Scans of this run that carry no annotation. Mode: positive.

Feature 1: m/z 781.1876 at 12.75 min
| m/z | rel. int. |
|---|---|
| 225.0461 | 2 |
| 356.0684 | 3 |
| 357.0720 | 2 |
| 371.1047 | 4 |
| 372.1023 | 3 |
| 373.1029 | 3 |
| 430.0887 | 3 |
| 445.1199 | 2 |
| 447.1184 | 2 |
| 781.1865 | 100 |

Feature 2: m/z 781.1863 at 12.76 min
| m/z | rel. int. |
|---|---|
| 223.0630 | 4 |
| 282.0593 | 3 |
| 355.0727 | 4 |
| 357.0693 | 3 |
| 371.1015 | 3 |
| 372.1112 | 4 |
| 373.1079 | 5 |
| 445.1244 | 4 |
| 446.1239 | 3 |
| 781.1873 | 100 |

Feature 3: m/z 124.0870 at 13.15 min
| m/z | rel. int. |
|---|---|
| 123.0424 | 2 |
| 123.0564 | 2 |
| 123.0944 | 12 |
| 123.8465 | 1 |
| 123.9631 | 6 |
| 124.0364 | 13 |
| 124.0869 | 100 |

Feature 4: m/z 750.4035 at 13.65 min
| m/z | rel. int. |
|---|---|
| 471.1544 | 2 |
| 487.1878 | 3 |
| 693.3491 | 11 |
| 694.3470 | 5 |
| 695.3472 | 5 |
| 709.3816 | 100 |
| 710.3836 | 36 |
| 711.3795 | 48 |
| 712.3826 | 18 |
| 713.3732 | 3 |

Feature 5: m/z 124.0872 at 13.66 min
| m/z | rel. int. |
|---|---|
| 123.0914 | 11 |
| 123.8523 | 1 |
| 123.9644 | 7 |
| 124.0023 | 3 |
| 124.0357 | 4 |
| 124.0870 | 100 |

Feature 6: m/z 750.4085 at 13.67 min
| m/z | rel. int. |
|---|---|
| 219.0939 | 6 |
| 387.2122 | 7 |
| 487.1831 | 6 |
| 693.3491 | 23 |
| 694.3488 | 14 |
| 695.3495 | 11 |
| 709.3823 | 100 |
| 710.3864 | 47 |
| 711.3800 | 44 |
| 712.3871 | 22 |

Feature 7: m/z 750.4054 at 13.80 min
| m/z | rel. int. |
|---|---|
| 387.2177 | 4 |
| 489.1735 | 7 |
| 693.3425 | 15 |
| 694.3340 | 6 |
| 709.3783 | 100 |
| 710.3827 | 56 |
| 711.2980 | 3 |
| 711.3771 | 35 |
| 712.3823 | 19 |
| 750.4019 | 5 |

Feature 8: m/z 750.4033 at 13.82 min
| m/z | rel. int. |
|---|---|
| 331.1293 | 6 |
| 333.0696 | 7 |
| 489.1819 | 6 |
| 693.3510 | 15 |
| 694.3503 | 8 |
| 695.3406 | 8 |
| 709.3766 | 100 |
| 710.3788 | 40 |
| 711.3827 | 35 |
| 712.3831 | 5 |

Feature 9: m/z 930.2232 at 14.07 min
| m/z | rel. int. |
|---|---|
| 227.0202 | 6 |
| 299.0563 | 12 |
| 360.0265 | 6 |
| 361.0263 | 6 |
| 371.1183 | 7 |
| 373.1025 | 13 |
| 430.1003 | 6 |
| 431.0916 | 7 |
| 447.1252 | 8 |
| 930.2241 | 100 |

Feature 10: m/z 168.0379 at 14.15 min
| m/z | rel. int. |
|---|---|
| 89.0806 | 5 |
| 126.0670 | 14 |
| 148.0891 | 10 |
| 151.0165 | 24 |
| 168.0352 | 100 |

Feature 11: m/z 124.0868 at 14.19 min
| m/z | rel. int. |
|---|---|
| 84.0429 | 1 |
| 124.0863 | 100 |

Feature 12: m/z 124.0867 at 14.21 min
| m/z | rel. int. |
|---|---|
| 83.0606 | 5 |
| 124.0869 | 100 |

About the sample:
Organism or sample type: Citrus medica
Mass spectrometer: maXis 4G
This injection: strain: Citron; material: leaf; extract: ethanol
Data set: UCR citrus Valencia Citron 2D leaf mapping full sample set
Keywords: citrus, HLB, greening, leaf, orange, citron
